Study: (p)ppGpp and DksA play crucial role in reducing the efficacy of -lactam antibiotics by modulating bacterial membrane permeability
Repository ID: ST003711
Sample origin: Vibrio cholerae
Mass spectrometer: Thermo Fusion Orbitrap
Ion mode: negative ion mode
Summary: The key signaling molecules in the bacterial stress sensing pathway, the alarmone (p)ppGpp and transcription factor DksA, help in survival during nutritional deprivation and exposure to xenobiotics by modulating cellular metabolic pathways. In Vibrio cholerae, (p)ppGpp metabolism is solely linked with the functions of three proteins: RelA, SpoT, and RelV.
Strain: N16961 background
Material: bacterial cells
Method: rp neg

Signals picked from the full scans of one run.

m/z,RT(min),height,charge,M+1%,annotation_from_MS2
190.928,0.05,3.0e6,-,-,
146.938,0.05,2.2e6,1,2,
336.859,0.05,1.3e6,-,-,
224.909,0.05,4.4e5,-,-,
308.864,0.05,4.1e5,-,-,
207.919,0.05,4.0e5,-,-,
102.949,0.05,3.0e5,-,-,
307.856,0.05,2.3e5,-,-,
188.933,0.05,2.0e5,-,-,
386.841,0.05,1.8e5,-,-,
352.854,0.05,1.6e5,-,-,
163.929,0.05,1.4e5,-,-,
144.943,0.05,1.3e5,-,-,
338.859,0.05,1.2e5,-,-,
189.932,0.05,1.1e5,-,-,
123.946,0.05,9.2e4,-,-,
103.920,0.05,7.8e4,-,-,
420.841,0.05,7.7e4,-,-,
153.900,0.05,7.1e4,-,-,
147.939,0.05,5.5e4,-,-,
297.827,0.05,5.5e4,-,-,
324.846,0.05,5.4e4,-,-,
192.933,0.05,3.8e4,-,-,
241.899,0.08,2.4e5,-,-,
134.865,0.35,7.6e4,-,-,
80.975,0.35,7.3e4,-,-,
132.868,0.38,1.4e5,-,-,
134.866,0.38,4.5e4,-,-,
136.863,0.38,3.7e4,-,-,
96.960,0.44,6.5e4,-,-,
256.955,0.44,6.1e4,-,-,
243.899,0.44,5.9e4,-,-,
194.924,0.44,4.6e4,-,-,
146.923,0.46,8.7e4,-,-,
116.928,0.49,5.6e5,-,-,
235.926,0.49,4.4e5,1,2,
207.931,0.49,2.1e5,1,3,
145.931,0.49,1.3e5,-,-,
285.909,0.49,5.1e4,-,-,
174.956,0.52,1.2e6,-,-,
158.978,0.52,7.8e5,1,14,
130.983,0.52,1.2e5,-,-,
146.961,0.52,8.1e4,-,-,
117.929,0.52,6.8e4,-,-,
320.887,0.52,6.5e4,-,-,
115.921,0.52,6.2e4,-,-,
275.906,0.52,5.8e4,-,-,
225.897,0.52,5.6e4,-,-,
365.885,0.52,5.5e4,-,-,
215.869,0.52,4.9e4,-,-,
304.909,0.52,4.6e4,-,-,
322.887,0.52,3.5e4,-,-,
242.944,0.55,2.8e5,-,-,
226.966,0.55,2.5e5,-,-,
303.914,0.55,4.2e4,-,-,
112.985,0.58,8.7e6,-,-,
248.961,0.58,4.4e6,-,-,
180.973,0.58,1.5e6,-,-,
338.989,0.58,4.1e5,-,-,C6H13O12P2-
129.976,0.58,2.1e5,-,-,
360.971,0.58,1.5e5,-,-,
394.891,0.58,6.7e4,-,-,
102.957,0.61,1.5e6,-,-,
104.954,0.61,5.2e5,-,-,
164.957,0.61,3.4e5,-,-,
128.959,0.61,3.4e5,-,-,
327.010,0.61,1.1e5,-,-,
92.928,0.64,4.8e6,-,-,
94.925,0.64,3.1e6,-,-,
96.922,0.64,4.9e5,-,-,
108.902,0.64,4.0e5,-,-,
154.928,0.67,1.2e6,-,-,
316.981,0.67,4.5e5,-,-,
156.925,0.67,3.9e5,-,-,
286.971,0.67,1.8e5,-,-,
216.929,0.67,1.6e5,-,-,
228.965,0.67,1.4e5,-,-,
378.981,0.67,1.0e5,-,-,
132.030,0.67,9.7e4,-,-,
288.968,0.67,6.1e4,-,-,
332.955,0.67,4.2e4,-,-,
146.046,0.70,1.8e7,1,5,C5H8NO4-
259.023,0.70,2.8e6,1,6,
80.975,0.70,2.4e6,1,1,
96.969,0.70,2.2e6,-,-,H2O4P-
229.012,0.70,1.8e6,1,5,
214.049,0.70,1.8e6,1,5,C5H13NO6P-
171.006,0.70,1.3e6,1,3,
128.035,0.70,1.2e6,-,-,
244.023,0.70,1.1e6,-,-,C5H11NO8P-
168.991,0.70,7.6e5,1,3,C3H6O6P-
204.005,0.70,7.1e5,-,-,
132.946,0.70,6.3e5,-,-,
102.056,0.70,6.1e5,-,-,
300.049,0.70,5.7e5,1,10,
266.005,0.70,5.4e5,-,-,
194.947,0.70,5.1e5,-,-,
201.802,0.70,3.6e5,-,-,
356.999,0.70,3.5e5,-,-,C6H15O13P2-
160.842,0.70,2.8e5,-,-,
162.839,0.70,2.7e5,-,-,
176.936,0.70,2.5e5,-,-,
78.959,0.70,2.4e5,-,-,
134.943,0.70,2.2e5,-,-,
206.002,0.70,2.2e5,-,-,
326.989,0.70,1.9e5,-,-,
289.033,0.70,1.9e5,-,-,
343.020,0.70,1.8e5,-,-,
406.076,0.70,1.7e5,-,-,
266.968,0.70,1.3e5,-,-,
268.984,0.70,1.3e5,-,-,
259.808,0.70,1.2e5,-,-,
257.811,0.70,1.1e5,-,-,
164.836,0.70,8.8e4,-,-,
398.026,0.70,6.2e4,-,-,
142.975,0.70,5.6e4,-,-,
221.834,0.70,5.0e4,-,-,
223.832,0.70,3.8e4,-,-,
261.805,0.70,3.5e4,-,-,
245.043,0.73,4.1e6,1,7,C6H14O8P-
197.808,0.73,3.4e6,1,2,
195.811,0.73,2.7e6,-,-,
215.033,0.73,8.3e5,-,-,
313.044,0.73,4.9e5,1,8,
237.062,0.73,4.3e5,-,-,
217.030,0.73,2.6e5,1,6,
318.060,0.73,2.0e5,-,-,
193.816,0.73,1.6e5,-,-,
152.996,0.73,1.1e5,-,-,
270.911,0.73,8.3e4,-,-,
211.001,0.73,5.4e4,-,-,
358.055,0.73,3.6e4,-,-,
213.017,0.76,3.9e5,-,-,C5H10O7P-
290.100,0.76,2.1e5,-,-,
179.056,0.76,9.1e4,-,-,
377.086,0.79,1.2e6,-,-,
256.059,0.79,7.0e5,1,9,
606.075,0.79,6.2e5,1,19,
233.078,0.79,6.0e5,1,9,
379.083,0.79,3.8e5,-,-,
177.040,0.79,2.9e5,-,-,
185.022,0.79,2.5e5,-,-,C4H10O6P-
173.057,0.79,2.0e5,-,-,
439.086,0.79,1.5e5,-,-,
565.048,0.79,1.1e5,1,16,Uridine diphosphate glucose; C15H24N2O17P2 [M-H]-
161.045,0.79,6.2e4,-,-,
601.139,0.79,4.3e4,-,-,
435.043,0.79,3.9e4,-,-,
387.115,0.82,6.5e5,1,13,
549.167,0.82,5.3e5,1,22,
322.045,0.82,3.9e5,1,10,
205.840,0.82,3.3e5,1,2,
266.088,0.82,2.4e5,-,-,C9H16NO8-
341.109,0.82,2.1e5,-,-,
711.220,0.82,1.4e5,1,27,
425.081,0.82,1.4e5,-,-,
558.065,0.82,1.2e5,1,15,
87.009,0.82,1.1e5,-,-,
220.083,0.82,1.0e5,-,-,
304.115,0.82,1.0e5,1,12,
209.834,0.82,9.6e4,-,-,
105.019,0.82,7.8e4,-,-,
618.086,0.82,7.4e4,1,18,
283.078,0.82,6.8e4,-,-,
117.929,0.82,6.1e4,-,-,
404.105,0.82,5.7e4,-,-,
119.035,0.82,5.6e4,-,-,
161.850,0.82,4.9e4,-,-,
163.847,0.82,4.7e4,-,-,
665.215,0.82,4.1e4,-,-,
260.089,0.82,3.9e4,-,-,
125.873,0.82,3.8e4,-,-,
227.894,0.82,3.7e4,-,-,
274.105,0.82,3.7e4,-,-,
201.088,0.82,3.5e4,-,-,
323.029,0.85,6.0e5,-,-,
116.928,0.85,5.4e5,-,-,
460.205,0.85,2.5e5,-,-,C18H30N5O9-
225.897,0.85,1.1e5,-,-,
247.094,0.85,8.8e4,-,-,
215.868,0.85,8.5e4,-,-,
217.866,0.85,5.8e4,-,-,
217.083,0.85,4.4e4,-,-,
224.827,0.85,3.7e4,-,-,
197.902,0.85,3.7e4,-,-,
222.830,0.85,3.6e4,-,-,
257.819,0.88,2.9e5,-,-,
255.822,0.88,2.9e5,-,-,
155.010,0.88,2.6e5,1,6,C5H3N2O4-
259.816,0.88,9.4e4,-,-,
275.089,0.88,8.5e4,-,-,
102.957,0.88,6.3e4,-,-,
338.989,0.91,6.8e5,1,7,C6H13O12P2-
115.004,0.91,3.6e5,1,4,
257.879,0.91,1.3e5,-,-,
96.960,0.91,1.2e5,-,-,
221.903,0.91,1.1e5,-,-,
190.973,0.91,9.8e4,-,-,
259.876,0.91,7.9e4,-,-,
217.992,0.91,7.3e4,-,-,
219.845,0.91,5.4e4,-,-,
187.942,0.91,5.3e4,-,-,
71.014,0.91,3.7e4,-,-,
295.853,0.91,3.5e4,-,-,
293.856,0.91,3.5e4,-,-,
189.858,0.94,6.3e4,-,-,
146.923,0.94,4.2e4,-,-,
133.014,0.97,4.0e6,1,4,C4H5O5-
231.932,0.97,1.8e5,1,4,
201.002,0.97,8.5e4,-,-,
232.939,0.97,5.4e4,-,-,
222.984,0.97,4.4e4,-,-,
112.985,1.05,1.1e6,1,2,
460.205,1.05,1.2e5,1,19,C18H30N5O9-
190.928,1.08,1.2e5,-,-,
93.008,1.08,4.5e4,-,-,
146.923,1.11,5.5e4,-,-,
132.868,1.11,4.9e4,-,-,
192.929,1.14,6.1e4,-,-,
243.062,1.14,4.8e4,1,13,
134.047,1.14,4.4e4,-,-,
150.042,1.17,6.9e5,1,5,C5H4N5O-
346.056,1.17,5.6e5,1,11,C10H13N5O7P-
347.040,1.17,9.3e4,1,11,Inosine-5'-monophosphate; C10H13N4O8P [M-H]-
247.094,1.17,7.0e4,1,11,
218.030,1.17,6.5e4,-,-,
414.043,1.17,4.1e4,-,-,
115.921,1.17,4.1e4,-,-,
111.020,1.20,1.7e6,1,4,
362.051,1.20,1.4e5,1,13,
267.072,1.20,8.3e4,-,-,
89.024,1.26,6.5e5,1,4,
157.012,1.26,1.0e5,-,-,
233.947,1.26,5.0e4,-,-,
306.077,1.29,1.6e5,-,-,
174.041,1.32,8.7e4,1,8,
678.096,1.35,6.5e4,1,24,
214.880,1.35,4.8e4,-,-,
122.025,1.41,1.1e6,1,7,
190.012,1.41,2.1e5,1,7,C7H5NNaO4-
207.002,1.41,1.3e5,1,7,
312.953,1.41,5.4e4,-,-,
267.039,1.41,4.7e4,-,-,
342.878,1.41,4.4e4,-,-,
292.895,1.41,3.5e4,-,-,
147.030,1.44,1.3e5,1,5,
129.019,1.44,3.6e4,-,-,
207.931,1.47,2.6e5,-,-,
145.931,1.47,1.6e5,-,-,
132.868,1.50,4.7e4,-,-,
252.916,1.50,4.3e4,-,-,
235.926,1.53,5.4e5,-,-,
115.921,1.53,3.7e4,-,-,
129.976,1.59,8.2e4,-,-,
146.938,1.59,7.5e4,-,-,
243.899,1.59,7.3e4,-,-,
289.937,1.59,4.3e4,-,-,
191.020,1.62,3.7e5,1,7,Citric acid; C6H8O7 [M-H]-
267.072,1.62,6.1e4,1,11,C9H15O9-
117.928,1.62,4.3e4,-,-,
303.914,1.62,3.8e4,-,-,
233.931,1.62,3.7e4,-,-,
101.024,1.65,8.4e4,1,5,
178.978,1.73,1.2e5,-,-,
135.031,1.76,2.6e6,1,5,C5H3N4O-
128.035,1.76,3.1e5,1,5,
203.019,1.76,1.4e5,1,8,C6H4N4NaO3-
206.973,1.76,9.8e4,-,-,
271.006,1.76,6.3e4,-,-,
220.009,1.76,3.6e4,-,-,
285.909,1.79,6.0e4,-,-,
239.903,1.82,7.3e4,-,-,
146.938,1.88,7.4e4,-,-,
115.004,1.91,6.8e5,1,4,
182.991,1.91,8.1e4,1,6,
71.014,1.91,5.2e4,-,-,
199.981,1.91,4.3e4,-,-,
146.923,1.91,3.6e4,-,-,
243.899,2.00,5.2e4,-,-,
132.868,2.06,4.0e4,-,-,
246.017,2.09,1.3e5,1,12,C8H9NO6P-
93.008,2.09,4.9e4,-,-,
102.957,2.12,4.2e4,-,-,
117.928,2.15,4.0e4,-,-,
117.019,2.21,3.5e5,1,4,
160.842,2.21,4.7e4,-,-,
204.034,2.21,3.4e4,-,-,
132.868,2.26,3.9e4,-,-,
117.928,2.38,3.6e4,1,12,
248.054,2.41,4.6e4,1,11,
93.008,2.47,4.8e4,-,-,
243.062,2.50,1.9e6,1,10,
289.068,2.50,1.6e6,1,11,
306.058,2.50,9.8e5,1,10,
279.039,2.50,3.9e5,1,11,
311.050,2.50,1.7e5,1,11,
387.985,2.50,8.4e4,1,12,
379.037,2.50,5.1e4,1,13,
357.055,2.50,4.4e4,1,14,
367.927,2.50,3.7e4,-,-,
93.008,2.68,4.7e4,-,-,
75.009,2.71,2.5e5,1,3,
101.024,2.71,4.4e4,-,-,
96.969,2.74,5.6e4,-,-,
117.929,2.74,4.1e4,-,-,
275.010,2.74,3.7e4,-,-,
102.957,2.77,4.2e4,-,-,
256.955,2.82,5.3e4,-,-,
117.019,2.85,3.5e4,-,-,
102.957,2.88,4.0e4,-,-,
257.078,2.97,9.4e4,-,-,
133.050,2.97,8.4e4,1,5,
96.969,3.00,5.2e4,-,-,
117.019,3.00,3.7e4,-,-,
197.808,3.00,3.5e4,-,-,
611.145,3.09,1.0e5,1,21,
96.969,3.18,5.0e4,-,-,
101.024,3.33,3.9e4,-,-,
122.025,3.36,7.6e4,-,-,
145.050,3.41,1.8e5,1,7,
282.085,3.56,4.4e5,1,9,
350.072,3.56,5.5e4,-,-,
345.080,3.56,4.3e4,-,-,
290.063,3.59,3.5e4,-,-,
273.073,3.62,8.2e4,-,-,C10H13N2O7-
227.067,3.62,4.6e4,-,-,
678.096,3.62,4.4e4,1,29,
93.008,3.65,4.9e4,-,-,
82.972,3.65,3.6e4,-,-,
102.957,3.68,5.1e4,-,-,
267.848,3.68,3.6e4,-,-,
87.009,3.71,8.7e4,-,-,
160.842,3.71,5.7e4,-,-,
378.098,3.71,5.0e4,-,-,
132.868,3.71,3.8e4,-,-,
187.861,3.74,1.0e5,1,4,
265.851,3.74,4.6e4,-,-,
117.019,3.74,3.9e4,-,-,
221.843,3.74,3.7e4,-,-,
145.051,3.77,5.2e5,1,8,C6H9O4-
160.842,3.77,7.6e4,-,-,
162.839,3.77,7.4e4,-,-,
213.038,3.77,5.9e4,-,-,
259.130,3.77,4.1e4,-,-,
146.966,3.80,7.6e5,-,-,
524.627,3.83,1.5e5,2,41,
129.976,3.83,1.2e5,-,-,
180.973,3.83,5.4e4,-,-,
93.008,3.83,5.1e4,-,-,
119.947,3.83,4.3e4,-,-,
101.024,3.83,3.9e4,-,-,
242.944,3.83,3.6e4,-,-,
312.095,3.86,6.0e5,-,-,
329.085,3.86,1.6e5,-,-,
134.047,3.86,5.5e4,-,-,
245.114,3.89,1.4e5,-,-,Val-Glu; C10H18N2O5 [M-H]-
147.066,3.89,1.1e5,-,-,
352.051,3.89,9.9e4,-,-,
403.048,3.89,7.8e4,-,-,
325.032,3.89,7.4e4,-,-,
267.074,3.92,1.6e7,1,11,
330.069,3.92,9.1e5,1,9,C10H12N5O8-
335.061,3.92,7.4e5,1,12,
303.050,3.92,3.8e5,1,11,
268.071,3.92,2.0e5,-,-,
411.996,3.92,1.4e5,-,-,
313.079,3.92,6.5e4,-,-,
135.031,3.92,6.1e4,-,-,
397.032,3.92,3.9e4,-,-,
282.085,3.95,7.2e6,1,11,
550.165,3.95,1.0e6,-,-,
328.090,3.95,5.4e5,1,12,C11H14N5O7-
611.182,3.95,3.9e5,-,-,C21H27N10O12-
345.080,3.95,3.4e5,1,11,
596.171,3.95,3.0e5,-,-,
318.061,3.95,2.4e5,-,-,
572.147,3.95,1.6e5,-,-,
613.161,3.95,1.5e5,-,-,
586.142,3.95,1.1e5,-,-,
283.082,3.95,1.1e5,-,-,
320.058,3.95,7.8e4,-,-,
150.042,3.95,4.3e4,-,-,
350.072,3.98,4.5e5,1,10,C11H13N5NaO7-
427.007,3.98,8.3e4,-,-,
367.062,3.98,5.9e4,-,-,
418.059,3.98,5.9e4,-,-,
340.043,3.98,4.0e4,-,-,
438.584,4.03,7.7e5,2,31,
878.176,4.03,5.5e4,1,35,
373.100,4.06,1.1e5,-,-,
285.909,4.06,4.2e4,-,-,
96.960,4.09,5.3e4,-,-,
251.079,4.12,5.4e5,-,-,
266.090,4.12,2.3e5,-,-,C10H12N5O4-
319.066,4.12,5.4e4,-,-,C11H12N4NaO6-
215.869,4.12,3.8e4,-,-,
257.078,4.15,1.2e5,-,-,
303.084,4.15,1.1e5,-,-,
219.845,4.15,4.5e4,-,-,
603.661,4.15,4.4e4,1,18,
